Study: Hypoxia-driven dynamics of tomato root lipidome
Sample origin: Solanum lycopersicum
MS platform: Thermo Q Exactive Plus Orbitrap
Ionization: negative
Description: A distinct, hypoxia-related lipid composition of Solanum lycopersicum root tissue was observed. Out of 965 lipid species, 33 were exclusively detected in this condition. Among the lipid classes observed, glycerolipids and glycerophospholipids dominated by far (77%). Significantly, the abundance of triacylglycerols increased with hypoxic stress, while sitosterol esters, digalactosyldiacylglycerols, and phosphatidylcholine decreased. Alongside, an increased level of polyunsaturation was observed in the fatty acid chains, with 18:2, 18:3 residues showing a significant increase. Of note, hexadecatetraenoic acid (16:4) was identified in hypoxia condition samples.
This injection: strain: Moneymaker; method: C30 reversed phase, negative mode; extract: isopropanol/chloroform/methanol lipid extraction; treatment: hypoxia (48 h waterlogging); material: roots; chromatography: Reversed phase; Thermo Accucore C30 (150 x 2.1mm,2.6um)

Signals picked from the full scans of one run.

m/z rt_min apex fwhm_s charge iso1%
332.827 26.47 5.4e4 10 - -
253.882 26.47 4.9e4 10 - -
154.973 26.50 3.9e5 8 - -
163.839 26.50 3.3e5 11 - -
165.836 26.50 3.1e5 11 - -
221.878 26.50 2.9e5 29 - -
195.024 26.50 2.7e5 8 - -
261.914 26.50 2.5e5 54 - -
187.888 26.50 2.0e5 42 - -
264.935 26.50 2.0e5 8 - -
241.856 26.50 1.9e5 11 - -
173.868 26.50 1.8e5 6 - -
183.897 26.50 1.8e5 11 - -
172.829 26.50 1.7e5 10 - -
246.852 26.50 1.3e5 10 - -
129.878 26.50 1.3e5 8 - -
251.885 26.50 1.3e5 10 - -
342.855 26.50 1.2e5 11 - -
293.049 26.50 1.1e5 10 - -
175.865 26.50 1.1e5 8 - -
320.060 26.50 9.9e4 10 - -
167.833 26.50 9.1e4 11 - -
139.907 26.50 8.5e4 10 - -
131.875 26.50 8.2e4 10 - -
127.036 26.50 8.1e4 10 - -
329.902 26.50 8.0e4 21 - -
174.828 26.50 6.5e4 11 - -
185.894 26.50 6.1e4 10 - -
170.943 26.50 5.0e4 10 - -
239.060 26.53 3.6e5 6 - -
218.878 26.53 3.0e5 31 - -
313.079 26.53 2.7e5 6 - -
165.040 26.53 1.8e5 6 - -
260.916 26.53 1.3e5 88 - -
223.028 26.53 1.2e5 6 - -
164.894 26.53 1.0e5 39 - -
192.856 26.53 6.9e4 16 - -
190.859 26.55 9.8e4 28 - -
913.714 26.58 2.7e5 7 1 62
901.714 26.61 9.3e4 7 - -
177.859 26.63 6.1e4 28 - -
195.810 26.63 5.0e4 33 - -
136.890 26.66 9.1e4 31 - -
180.859 26.66 8.9e4 28 - -
336.856 26.66 6.6e4 24 - -
769.671 26.66 5.7e4 10 - -
258.901 26.66 5.3e4 28 - -
111.007 26.66 5.0e4 33 - -
134.893 26.72 2.7e5 15 - -
239.060 26.74 2.0e5 6 - -
313.079 26.74 1.3e5 6 - -
165.040 26.74 9.9e4 6 - -
223.028 26.74 7.5e4 8 - -
927.730 26.77 2.7e5 10 1 65
113.024 26.77 1.8e5 20 - -
127.039 26.77 1.2e5 760 - -
112.998 26.77 9.1e4 18 - -
194.878 26.77 6.0e4 70 - -
226.963 26.77 5.0e4 24 - -
176.858 26.77 5.0e4 24 - -
112.946 26.80 2.1e5 11 - -
112.980 26.80 2.0e5 24 - -
695.635 26.80 6.8e4 8 - -
505.427 26.80 4.9e4 28 - -
915.730 26.85 2.6e5 5 1 49
113.023 26.88 3.1e5 29 - -
643.179 26.88 6.7e4 23 - -
112.980 26.91 2.3e5 28 - -
271.016 26.93 3.6e5 24 - -
313.079 26.93 9.5e4 8 - -
280.898 26.96 1.6e5 29 - -
184.889 26.99 2.0e5 15 - -
927.730 26.99 1.8e5 6 - -
175.865 26.99 8.7e4 10 - -
127.036 26.99 7.1e4 11 - -
124.893 26.99 5.4e4 21 - -
195.024 27.01 3.2e5 11 - -
190.888 27.01 3.2e5 16 - -
188.887 27.01 2.4e5 15 - -
168.835 27.01 2.4e5 13 - -
799.698 27.01 2.3e5 6 1 65
192.890 27.01 1.4e5 16 - -
243.853 27.01 1.3e5 11 - -
248.849 27.01 1.3e5 13 - -
246.852 27.01 1.3e5 13 - -
320.060 27.01 1.2e5 11 - -
161.893 27.01 1.2e5 16 - -
314.097 27.01 1.1e5 15 - -
173.868 27.01 1.1e5 10 - -
158.892 27.01 1.1e5 13 - -
167.833 27.01 1.1e5 11 - -
129.878 27.01 1.1e5 10 - -
174.828 27.01 8.8e4 11 - -
250.847 27.01 8.0e4 11 - -
144.027 27.01 7.6e4 13 - -
397.889 27.01 7.6e4 10 - -
170.943 27.01 7.1e4 11 - -
286.027 27.01 5.5e4 10 - -
190.928 27.01 5.3e4 173 - -
287.002 27.01 5.0e4 24 - -
